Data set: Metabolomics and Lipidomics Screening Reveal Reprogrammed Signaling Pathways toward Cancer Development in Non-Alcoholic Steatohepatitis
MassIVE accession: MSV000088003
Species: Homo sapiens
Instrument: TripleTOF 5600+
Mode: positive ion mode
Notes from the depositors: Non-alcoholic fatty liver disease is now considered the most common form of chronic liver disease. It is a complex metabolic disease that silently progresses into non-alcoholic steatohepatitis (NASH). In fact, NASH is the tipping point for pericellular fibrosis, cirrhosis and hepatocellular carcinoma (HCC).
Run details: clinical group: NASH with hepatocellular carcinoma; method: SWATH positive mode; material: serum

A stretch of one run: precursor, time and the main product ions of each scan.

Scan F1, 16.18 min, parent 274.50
mz_values: [149.0243, 256.3030, 150.0263, 209.1195, 135.0809, 205.0867, 195.1034, 221.1218, 121.0303, 252.1676, 251.1659, 133.1011, 57.0699, 201.0479, 95.0858, 255.1926, 67.0562, 261.2203]
intensity_values: [999, 120, 106, 90, 75, 66, 47, 43, 40, 33, 32, 29, 28, 28, 28, 25, 24, 23]

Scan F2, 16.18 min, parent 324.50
mz_values: [169.0505, 320.2987, 167.0346, 279.2352, 243.1218, 312.3266, 141.0567, 314.3458, 302.3073, 318.2995, 125.0210, 273.1873, 301.1426, 307.2503, 295.2281, 191.1807, 277.2165, 133.0994]
intensity_values: [999, 447, 425, 367, 310, 294, 283, 269, 244, 203, 189, 181, 171, 159, 156, 147, 129, 127]

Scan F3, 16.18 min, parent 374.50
mz_values: [257.0732, 353.2058, 359.1530, 355.1466, 149.0218, 351.1944, 193.0979, 370.2934, 371.2782, 354.2106, 201.0466, 355.0759, 355.2072, 157.0992, 258.0736, 352.1897, 372.3086, 352.3221]
intensity_values: [999, 807, 493, 454, 327, 320, 299, 259, 217, 186, 184, 180, 169, 167, 152, 148, 145, 132]

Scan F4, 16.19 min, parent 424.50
mz_values: [415.1204, 119.0845, 407.2719, 414.3180, 409.1717, 415.2314, 409.2656, 408.2895, 419.2159, 371.2586, 389.2619, 421.2335, 420.2524, 405.2570, 387.2672, 416.1252, 410.1744, 373.1590]
intensity_values: [999, 918, 805, 716, 647, 636, 509, 502, 455, 446, 412, 409, 390, 356, 354, 348, 305, 304]

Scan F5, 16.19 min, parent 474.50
mz_values: [184.0740, 104.1072, 464.2858, 453.1700, 465.2771, 341.0172, 185.0763, 311.2613, 445.1241, 463.2523, 470.3469, 429.0920, 125.0006, 461.2360, 466.2845, 417.2497, 86.0975, 471.3490]
intensity_values: [999, 224, 219, 135, 104, 88, 76, 72, 65, 60, 60, 60, 55, 38, 37, 36, 36, 34]

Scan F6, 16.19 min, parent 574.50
mz_values: [464.2854, 465.2899, 482.2961, 560.2076, 517.3366, 500.3124, 466.2863, 561.2107, 561.3147, 528.1769, 563.3293, 542.1964, 483.3000, 556.2870, 339.2696, 499.3249, 518.3359, 557.2873]
intensity_values: [999, 335, 185, 182, 120, 120, 114, 83, 74, 62, 60, 58, 57, 57, 57, 50, 45, 39]

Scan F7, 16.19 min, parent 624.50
mz_values: [616.1736, 617.1772, 520.2534, 618.1933, 610.1887, 617.3696, 584.1457, 611.1848, 612.1877, 502.2420, 484.1319, 504.2746, 521.2534, 538.2609, 355.0726, 619.1973, 619.3557, 343.0758]
intensity_values: [999, 446, 352, 338, 274, 243, 242, 173, 160, 147, 139, 135, 128, 125, 121, 120, 117, 116]

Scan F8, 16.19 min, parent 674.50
mz_values: [558.2034, 661.2471, 661.3873, 329.1481, 659.3130, 427.3570, 543.2234, 544.2240, 662.2529, 576.2128, 662.3748, 655.2858, 660.3146, 656.4366, 559.2064, 542.2330, 663.3853, 669.3234]
intensity_values: [999, 965, 895, 870, 822, 705, 554, 440, 425, 391, 389, 362, 344, 343, 336, 330, 325, 297]

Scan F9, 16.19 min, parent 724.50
mz_values: [717.2230, 718.2242, 701.2428, 513.1306, 719.2151, 705.4261, 709.4146, 495.1183, 702.2464, 496.1033, 706.4283, 704.4771, 703.3763, 514.1372, 715.3199, 720.2262, 184.0728, 719.3431]
intensity_values: [999, 472, 279, 198, 180, 167, 93, 92, 89, 81, 78, 73, 72, 62, 55, 54, 52, 49]

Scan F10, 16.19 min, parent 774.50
mz_values: [760.2190, 772.5422, 758.2218, 532.2800, 769.4481, 759.2180, 453.1725, 343.0768, 415.1240, 752.0895, 753.4432, 751.4650, 597.2880, 761.2175, 763.3904, 771.4144, 771.4762, 770.3401]
intensity_values: [999, 881, 840, 835, 829, 670, 650, 629, 588, 543, 543, 542, 484, 469, 467, 457, 452, 422]

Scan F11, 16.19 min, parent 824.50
mz_values: [532.2778, 820.4173, 816.5677, 819.3845, 821.4317, 807.5627, 818.5867, 343.0746, 806.5569, 817.5715, 803.3953, 804.5223, 184.0735, 813.4935, 822.4507, 516.3187, 806.3323, 678.1574]
intensity_values: [999, 896, 725, 680, 594, 565, 514, 485, 453, 448, 429, 419, 413, 388, 369, 363, 351, 344]

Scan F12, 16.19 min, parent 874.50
mz_values: [860.6020, 532.2833, 872.4546, 856.9899, 863.4489, 869.4958, 533.2760, 858.3561, 863.3828, 516.3008, 865.3376, 853.4455, 863.2203, 856.5496, 851.3660, 453.1692, 870.5372, 857.4926]
intensity_values: [999, 995, 798, 790, 711, 711, 698, 687, 646, 636, 598, 596, 577, 573, 525, 515, 512, 508]

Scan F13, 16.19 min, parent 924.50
mz_values: [532.2820, 907.4388, 907.2667, 918.3570, 910.3698, 921.5460, 922.5103, 908.2598, 343.0745, 922.0060, 901.3392, 516.3058, 917.3419, 915.5478, 906.3041, 917.9420, 912.2397, 916.5225]
intensity_values: [999, 667, 582, 532, 528, 519, 506, 504, 492, 466, 420, 399, 382, 381, 380, 369, 369, 368]

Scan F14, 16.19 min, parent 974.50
mz_values: [532.2833, 957.3686, 516.3101, 957.4885, 968.3741, 953.4211, 972.1210, 967.3347, 533.2806, 970.3594, 966.9507, 616.1711, 972.6282, 961.3737, 951.3102, 956.2657, 960.5782, 964.5716]
intensity_values: [999, 273, 244, 231, 216, 209, 203, 196, 195, 187, 187, 184, 173, 166, 165, 157, 152, 145]

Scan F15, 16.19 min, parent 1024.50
mz_values: [532.2852, 533.2819, 1013.4283, 1007.3174, 1009.5785, 1014.2062, 1001.2557, 516.3063, 1010.5898, 1006.3519, 1014.9434, 1022.9559, 1022.5770, 1019.6184, 416.2159, 1019.4185, 616.1667, 617.1766]
intensity_values: [999, 560, 487, 458, 435, 434, 432, 387, 386, 384, 373, 361, 360, 360, 330, 322, 321, 320]

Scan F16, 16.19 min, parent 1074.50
mz_values: [532.2750, 1070.6570, 1072.7885, 1058.2040, 1067.5964, 616.1642, 533.2831, 516.3032, 1056.9218, 343.0756, 454.1658, 1056.1949, 1063.4856, 1068.6368, 1060.6310, 517.3100, 1064.3887, 1053.6223]
intensity_values: [999, 663, 517, 514, 479, 466, 446, 438, 386, 380, 374, 369, 368, 368, 367, 361, 350, 348]

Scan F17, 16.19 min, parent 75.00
mz_values: [59.0503, 61.0325, 69.0454, 53.0028, 53.0394, 60.0813, 58.0676, 55.0524, 60.0502, 56.0501, 51.0224, 73.0622, 70.0649, 67.0531, 65.0401]
intensity_values: [999, 178, 165, 104, 85, 71, 64, 49, 47, 45, 36, 35, 34, 25, 24]

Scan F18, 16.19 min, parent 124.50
mz_values: [118.0865, 58.0655, 59.0505, 65.0397, 73.0642, 72.0823, 59.0719, 77.0390, 122.0985, 121.0300, 114.0909, 91.0542, 107.0687, 108.0795, 116.0617, 121.0923, 78.0307, 55.0546]
intensity_values: [999, 692, 285, 214, 213, 158, 152, 138, 124, 104, 94, 93, 90, 87, 76, 73, 59, 57]

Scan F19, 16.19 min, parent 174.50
mz_values: [135.0433, 158.1539, 149.0234, 133.0640, 105.0697, 163.1271, 163.0382, 58.0658, 91.0545, 162.1093, 115.0581, 81.0702, 107.0537, 93.0590, 151.0488, 112.8969, 55.0553, 151.1189]
intensity_values: [999, 922, 751, 491, 371, 332, 331, 324, 301, 291, 286, 283, 269, 266, 261, 251, 240, 230]

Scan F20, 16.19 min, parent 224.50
mz_values: [149.0257, 205.1610, 159.0655, 220.1801, 222.1125, 219.1759, 93.0700, 209.1170, 217.1089, 165.0575, 91.0541, 195.1121, 221.1874, 203.0660, 177.0568, 137.0971, 206.1628, 155.1419]
intensity_values: [999, 662, 498, 492, 374, 359, 349, 345, 334, 333, 305, 299, 294, 294, 258, 251, 243, 232]

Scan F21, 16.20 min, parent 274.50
mz_values: [149.0222, 256.2958, 150.0259, 205.0849, 135.0790, 209.1153, 251.1623, 195.0997, 221.1156, 271.1663, 57.0692, 121.0272, 257.2992, 133.0993, 265.1706, 201.0441]
intensity_values: [999, 127, 117, 62, 59, 53, 42, 40, 40, 36, 35, 32, 27, 25, 25, 25]

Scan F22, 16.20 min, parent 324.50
mz_values: [169.0471, 243.1210, 320.2938, 167.0321, 279.2299, 312.3241, 141.0529, 317.1127, 241.1064, 314.3394, 309.1916, 191.1763, 318.3004, 125.0225, 299.1813, 317.1955, 277.2138, 295.2205]
intensity_values: [999, 883, 581, 470, 461, 433, 388, 361, 322, 295, 282, 279, 276, 275, 263, 256, 253, 252]

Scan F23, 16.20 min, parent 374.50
mz_values: [257.0716, 353.2057, 149.0213, 355.1472, 371.2824, 359.1530, 372.3056, 258.0725, 370.2926, 351.1928, 193.0974, 354.2112, 201.0452, 157.0998, 355.2482, 135.1152, 365.2786, 367.1945]
intensity_values: [999, 633, 512, 506, 253, 252, 224, 203, 203, 197, 177, 174, 156, 150, 137, 127, 125, 116]

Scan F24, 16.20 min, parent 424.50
mz_values: [415.1172, 119.0856, 407.2766, 343.0743, 414.3128, 387.2564, 416.1312, 420.2493, 409.2821, 267.1243, 405.2638, 389.2670, 371.2517, 411.2906, 408.2883, 409.1819, 419.2181, 369.2527]
intensity_values: [999, 739, 476, 467, 428, 405, 358, 348, 338, 331, 325, 318, 316, 311, 310, 304, 286, 284]

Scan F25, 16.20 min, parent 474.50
mz_values: [184.0740, 464.2867, 104.1076, 465.2880, 453.1707, 463.2435, 185.0772, 466.2806, 470.3528, 445.1199, 461.2378, 311.2616, 341.0211, 429.0973, 469.2738, 125.0007, 452.2749, 195.1389]
intensity_values: [999, 437, 206, 195, 144, 101, 93, 85, 75, 72, 61, 61, 51, 50, 49, 48, 42, 42]

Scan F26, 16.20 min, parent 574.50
mz_values: [464.2817, 465.2859, 482.2940, 560.2012, 466.2796, 500.3011, 517.3289, 483.2929, 542.1897, 561.3254, 561.2000, 563.3308, 339.2696, 501.3022, 556.2824, 528.1801, 499.3198, 553.1210]
intensity_values: [999, 368, 176, 138, 129, 117, 113, 77, 63, 53, 53, 50, 50, 47, 44, 43, 41, 39]

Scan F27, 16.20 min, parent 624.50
mz_values: [616.1671, 617.1680, 520.2485, 618.1871, 610.1817, 355.0661, 538.2516, 611.1819, 584.1400, 617.3568, 612.1805, 618.3684, 605.3405, 502.2377, 343.0708, 504.2692, 601.3074, 621.3627]
intensity_values: [999, 429, 413, 399, 383, 246, 237, 215, 198, 181, 167, 159, 153, 146, 141, 135, 133, 127]

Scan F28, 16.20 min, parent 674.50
mz_values: [659.3243, 661.2535, 661.3912, 329.1464, 558.2052, 543.2234, 656.4296, 427.3586, 662.2559, 660.3207, 576.2116, 544.2253, 330.1501, 660.2173, 465.3040, 559.2092, 660.4590, 659.2499]
intensity_values: [999, 935, 805, 737, 550, 428, 415, 407, 400, 343, 337, 253, 250, 240, 238, 237, 234, 207]

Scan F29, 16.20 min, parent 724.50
mz_values: [717.2203, 718.2202, 701.2379, 513.1238, 719.2151, 705.4194, 702.2415, 495.1146, 716.3387, 497.1268, 715.3222, 706.4221, 496.0991, 679.2668, 701.3961, 709.4280, 710.4036, 184.0715]
intensity_values: [999, 485, 230, 215, 192, 165, 88, 87, 85, 84, 81, 81, 79, 76, 74, 73, 69, 64]

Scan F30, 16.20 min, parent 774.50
mz_values: [772.5371, 769.4322, 532.2780, 758.2278, 343.0776, 765.3476, 761.4103, 760.2238, 752.4615, 184.0742, 453.1638, 750.4596, 762.4107, 764.5331, 752.0940, 759.2180, 399.1454, 516.3026]
intensity_values: [999, 912, 781, 621, 615, 590, 507, 506, 492, 465, 462, 454, 439, 412, 399, 390, 375, 351]

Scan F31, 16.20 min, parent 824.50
mz_values: [532.2805, 816.5728, 820.4013, 822.4572, 820.5098, 821.4266, 807.5769, 822.7399, 817.5334, 806.5629, 819.3755, 449.1504, 516.3096, 809.3404, 817.4260, 821.2990, 343.0778, 577.5223]
intensity_values: [999, 496, 452, 379, 362, 342, 341, 334, 334, 322, 316, 308, 301, 296, 288, 288, 276, 273]

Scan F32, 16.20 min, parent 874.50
mz_values: [856.5617, 532.2777, 863.3804, 869.3679, 868.3799, 860.5988, 867.4647, 864.9985, 870.3925, 861.3961, 857.3229, 533.2795, 860.7239, 867.3603, 857.5279, 853.3984, 453.1701, 870.4722]
intensity_values: [999, 969, 959, 824, 799, 752, 732, 639, 595, 593, 567, 557, 546, 545, 544, 544, 528, 526]

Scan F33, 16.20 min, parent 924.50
mz_values: [532.2853, 921.4953, 918.3600, 922.5383, 904.6089, 516.3090, 343.0764, 920.4679, 902.5260, 901.5549, 597.2920, 904.0186, 616.1718, 907.2812, 911.4590, 906.5424, 915.4028, 533.2788]
intensity_values: [999, 858, 695, 677, 640, 632, 595, 584, 546, 464, 457, 415, 398, 386, 386, 385, 373, 359]

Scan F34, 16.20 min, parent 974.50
mz_values: [532.2740, 343.0756, 533.2896, 969.3660, 516.3135, 956.4327, 956.5757, 616.1808, 694.1281, 965.3602, 957.2227, 960.5244, 967.2999, 966.7670, 951.4677, 951.6115, 970.6306, 957.5558]
intensity_values: [999, 388, 327, 285, 278, 268, 267, 256, 243, 235, 234, 228, 218, 218, 217, 216, 211, 210]

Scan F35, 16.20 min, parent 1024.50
mz_values: [532.2786, 1003.3889, 1019.5930, 1009.4636, 1000.8907, 616.1680, 1013.5206, 1014.5499, 516.3101, 1005.6644, 1022.5265, 1013.6522, 1007.5054, 1001.6034, 343.0767, 1011.6390, 1008.2103, 1008.4694]
intensity_values: [999, 545, 545, 442, 429, 407, 378, 378, 371, 361, 354, 353, 352, 335, 334, 325, 324, 312]

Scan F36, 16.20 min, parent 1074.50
mz_values: [532.2713, 494.3139, 1055.3815, 1059.5165, 1058.2014, 616.1683, 1052.4471, 533.2830, 1062.5933, 1054.3927, 1062.3662, 1069.1825, 1072.1583, 1070.4528, 416.2088, 1071.3837, 1072.3459, 1057.2377]
intensity_values: [999, 661, 637, 536, 500, 478, 462, 458, 446, 425, 359, 359, 357, 357, 347, 323, 321, 319]

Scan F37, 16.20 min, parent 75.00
mz_values: [59.0492, 69.0459, 53.0020, 60.0801, 58.0632, 61.0403, 51.0222, 72.0777, 70.0503, 60.0496, 61.0279, 53.0397, 72.0465, 62.0219, 57.0549, 54.0046]
intensity_values: [999, 343, 181, 96, 95, 81, 74, 65, 64, 61, 60, 47, 44, 40, 39, 38]

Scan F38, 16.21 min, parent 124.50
mz_values: [118.0867, 58.0660, 59.0500, 65.0392, 59.0731, 122.0951, 73.0642, 121.0300, 72.0802, 109.0124, 93.0604, 114.0856, 77.0393, 108.0784, 70.0652, 79.0555, 103.0557, 84.9586]
intensity_values: [999, 605, 266, 149, 149, 134, 120, 119, 109, 93, 83, 81, 78, 70, 69, 68, 68, 62]

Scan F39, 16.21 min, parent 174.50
mz_values: [158.1555, 149.0241, 135.0456, 162.1175, 158.1014, 163.0390, 133.0684, 93.0648, 105.0702, 143.0760, 150.0297, 115.0579, 170.0980, 145.0831, 132.0811, 107.0511, 102.0923, 152.1449]
intensity_values: [999, 698, 652, 383, 359, 305, 300, 235, 234, 216, 190, 189, 189, 186, 178, 177, 173, 172]

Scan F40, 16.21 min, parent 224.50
mz_values: [205.1590, 149.0237, 159.0662, 220.1845, 93.0704, 135.0804, 95.0855, 161.0986, 141.0019, 209.1564, 207.1660, 209.1183, 91.0561, 55.0542, 165.0890, 177.0510, 73.0657, 81.0693]
intensity_values: [999, 828, 586, 566, 471, 439, 412, 358, 351, 350, 348, 340, 334, 332, 328, 323, 322, 315]

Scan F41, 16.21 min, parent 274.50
mz_values: [149.0222, 150.0249, 256.2975, 209.1157, 135.0788, 201.0448, 205.0860, 251.1635, 221.1122, 121.0267, 270.2802, 255.1774, 57.0691, 165.0862, 239.1606, 195.0994, 109.0986, 258.2824]
intensity_values: [999, 165, 105, 73, 58, 57, 50, 44, 42, 39, 37, 37, 36, 36, 34, 32, 26, 25]

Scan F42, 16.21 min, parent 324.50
mz_values: [169.0501, 167.0345, 243.1246, 320.2961, 312.3297, 125.0232, 241.1106, 191.1822, 279.2352, 318.2963, 317.1205, 314.3418, 141.0534, 310.2349, 295.2327, 315.1809, 302.3081, 283.1844]
intensity_values: [999, 747, 500, 488, 406, 346, 344, 255, 246, 238, 238, 232, 225, 221, 211, 208, 204, 201]

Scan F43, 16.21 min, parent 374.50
mz_values: [257.0733, 353.2079, 355.1541, 351.1918, 149.0241, 370.2974, 371.2784, 354.2176, 359.1597, 372.3113, 353.1405, 85.0272, 193.1019, 337.2389, 135.1121, 258.0793, 157.1015, 201.0470]
intensity_values: [999, 877, 446, 403, 290, 256, 240, 228, 223, 202, 175, 170, 161, 146, 129, 126, 112, 110]

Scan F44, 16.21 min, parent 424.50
mz_values: [415.1244, 389.2712, 119.0861, 415.2279, 407.2804, 414.3209, 405.2628, 387.2628, 420.2536, 419.2215, 343.0797, 273.0725, 353.2478, 416.2344, 409.2992, 371.2626, 373.1586, 409.1948]
intensity_values: [999, 705, 662, 636, 555, 499, 480, 439, 412, 412, 387, 358, 350, 342, 330, 329, 313, 284]

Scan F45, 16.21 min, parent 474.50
mz_values: [184.0731, 464.2845, 104.1077, 465.2838, 453.1711, 445.1241, 463.2453, 185.0750, 341.0177, 470.3471, 461.2261, 311.2537, 429.0866, 466.2777, 446.1284, 454.1767, 465.1309, 125.0013]
intensity_values: [999, 372, 233, 183, 137, 106, 100, 97, 90, 77, 65, 60, 60, 57, 57, 52, 51, 46]

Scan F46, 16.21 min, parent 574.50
mz_values: [464.2846, 465.2891, 482.2939, 560.2025, 500.3069, 466.2852, 517.3310, 561.3088, 499.3210, 483.2961, 528.1749, 561.2089, 563.3282, 556.2823, 337.2748, 558.2070, 501.3073, 339.2706]
intensity_values: [999, 390, 183, 159, 135, 105, 104, 92, 66, 62, 62, 59, 58, 57, 51, 48, 48, 48]

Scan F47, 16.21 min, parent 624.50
mz_values: [616.1707, 520.2509, 617.1714, 610.1816, 618.1952, 355.0702, 584.1428, 538.2582, 617.3619, 611.1831, 621.3384, 502.2365, 521.2542, 612.1823, 504.2520, 343.0755, 603.3221, 486.2669]
intensity_values: [999, 640, 484, 442, 386, 360, 324, 317, 299, 291, 281, 247, 222, 215, 189, 178, 175, 172]

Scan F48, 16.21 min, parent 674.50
mz_values: [659.3214, 661.2494, 329.1513, 661.3827, 558.2073, 543.2244, 662.2569, 656.4346, 660.3364, 427.3555, 544.2187, 576.2140, 343.0783, 663.3813, 660.2380, 315.0996, 672.3607, 542.2326]
intensity_values: [999, 909, 667, 609, 495, 400, 366, 286, 285, 271, 225, 213, 196, 185, 177, 174, 172, 171]

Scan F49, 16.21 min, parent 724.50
mz_values: [717.2209, 718.2224, 513.1261, 719.2158, 701.2451, 705.4236, 495.1165, 702.2478, 496.1132, 709.3944, 514.1392, 720.2204, 184.0708, 714.3079, 707.4468, 704.4827, 710.4167, 703.2773]
intensity_values: [999, 381, 252, 243, 229, 144, 98, 97, 96, 93, 67, 66, 65, 60, 56, 56, 53, 53]

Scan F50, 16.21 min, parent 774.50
mz_values: [754.4193, 758.2175, 343.0732, 532.2772, 772.5480, 759.2239, 769.4198, 761.3996, 770.4627, 768.0610, 768.4935, 759.3698, 756.5652, 754.3320, 763.4253, 751.2509, 184.0733, 760.2000]
intensity_values: [999, 853, 659, 625, 625, 607, 569, 545, 495, 440, 419, 416, 405, 359, 343, 339, 326, 319]

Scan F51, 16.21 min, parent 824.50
mz_values: [816.5645, 532.2767, 516.3018, 819.3773, 806.5705, 820.4984, 807.5565, 343.0730, 820.4047, 813.4678, 801.4008, 803.4397, 805.3516, 814.4191, 694.1199, 817.5554, 802.3972, 184.0688]
intensity_values: [999, 786, 688, 635, 631, 623, 592, 562, 557, 540, 509, 495, 429, 419, 398, 391, 361, 360]

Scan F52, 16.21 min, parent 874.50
mz_values: [862.4509, 532.2865, 860.6140, 343.0740, 861.6213, 866.4932, 857.3944, 857.3271, 597.3086, 858.3181, 516.3050, 859.1721, 533.2859, 857.5690, 856.5658, 453.1747, 863.4004, 868.5123]
intensity_values: [999, 885, 507, 493, 435, 406, 403, 402, 398, 360, 359, 359, 354, 342, 342, 336, 330, 330]

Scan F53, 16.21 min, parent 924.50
mz_values: [532.2834, 914.9043, 917.3344, 904.6277, 907.4928, 516.3033, 919.4000, 903.2598, 918.3400, 908.2520, 908.4702, 918.9025, 343.0727, 696.1210, 904.8607, 920.2858, 915.5626, 901.5052]
intensity_values: [999, 874, 805, 752, 659, 544, 519, 496, 455, 453, 439, 423, 404, 399, 391, 376, 376, 374]

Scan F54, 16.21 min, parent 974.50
mz_values: [532.2731, 970.5712, 953.4755, 951.2683, 965.5413, 972.3593, 533.2829, 950.6409, 971.5402, 963.5538, 963.4913, 956.3753, 516.3094, 969.5797, 957.4864, 343.0703, 952.4763, 960.5247]
intensity_values: [999, 265, 242, 241, 236, 223, 213, 212, 208, 208, 180, 178, 173, 172, 170, 158, 156, 150]

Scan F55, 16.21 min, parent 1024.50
mz_values: [532.2784, 516.3030, 1013.5977, 343.0722, 1009.5378, 1014.4542, 1012.9321, 1010.9388, 1013.2277, 1009.7203, 416.2177, 1022.1715, 1015.7457, 1011.6624, 533.2979, 1011.1620, 1003.5389, 1006.3575]
intensity_values: [999, 545, 519, 508, 399, 388, 387, 384, 362, 338, 334, 314, 313, 302, 299, 289, 288, 288]

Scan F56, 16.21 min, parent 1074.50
mz_values: [532.2858, 1056.6061, 1060.1693, 616.1692, 1059.6108, 1061.6272, 1054.4800, 1068.9064, 1057.5732, 1051.4849, 576.2020, 1072.4478, 617.1572, 1068.5349, 1062.5370, 1057.0605, 1072.9985, 1071.5851]
intensity_values: [999, 707, 482, 477, 445, 442, 441, 425, 425, 422, 417, 405, 370, 363, 362, 361, 344, 323]

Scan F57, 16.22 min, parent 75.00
mz_values: [59.0496, 69.0448, 53.0025, 53.0400, 72.0816, 61.0293, 60.0508, 70.0656, 56.0506, 51.0219, 55.0534, 72.0469, 58.0654, 60.0656, 58.0316]
intensity_values: [999, 246, 153, 124, 106, 88, 67, 66, 51, 44, 42, 29, 26, 26, 22]

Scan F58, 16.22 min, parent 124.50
mz_values: [118.0867, 58.0660, 59.0498, 65.0394, 73.0655, 121.0311, 59.0747, 117.0768, 115.0535, 72.0819, 122.0973, 70.0660, 119.0919, 120.0696, 91.0546, 77.0381, 55.0545, 57.0698]
intensity_values: [999, 523, 252, 228, 185, 177, 141, 109, 107, 105, 102, 100, 98, 97, 95, 90, 86, 86]

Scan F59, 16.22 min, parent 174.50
mz_values: [158.1546, 149.0251, 135.0433, 163.0403, 162.1113, 135.1015, 150.0283, 158.0983, 93.0674, 67.0542, 115.0509, 163.1207, 73.0654, 147.0816, 152.1452, 55.0530, 95.0872, 159.0880]
intensity_values: [999, 952, 664, 513, 429, 391, 318, 311, 293, 282, 276, 256, 255, 235, 232, 222, 221, 221]

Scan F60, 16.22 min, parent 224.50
mz_values: [205.1581, 149.0208, 219.1747, 220.1800, 165.0549, 151.1105, 159.0666, 135.0793, 133.0993, 91.0527, 95.0838, 217.1118, 203.1398, 206.1608, 67.0530, 177.1262, 214.2525, 222.1111]
intensity_values: [999, 849, 521, 487, 293, 276, 267, 247, 208, 207, 200, 196, 194, 193, 192, 185, 185, 184]
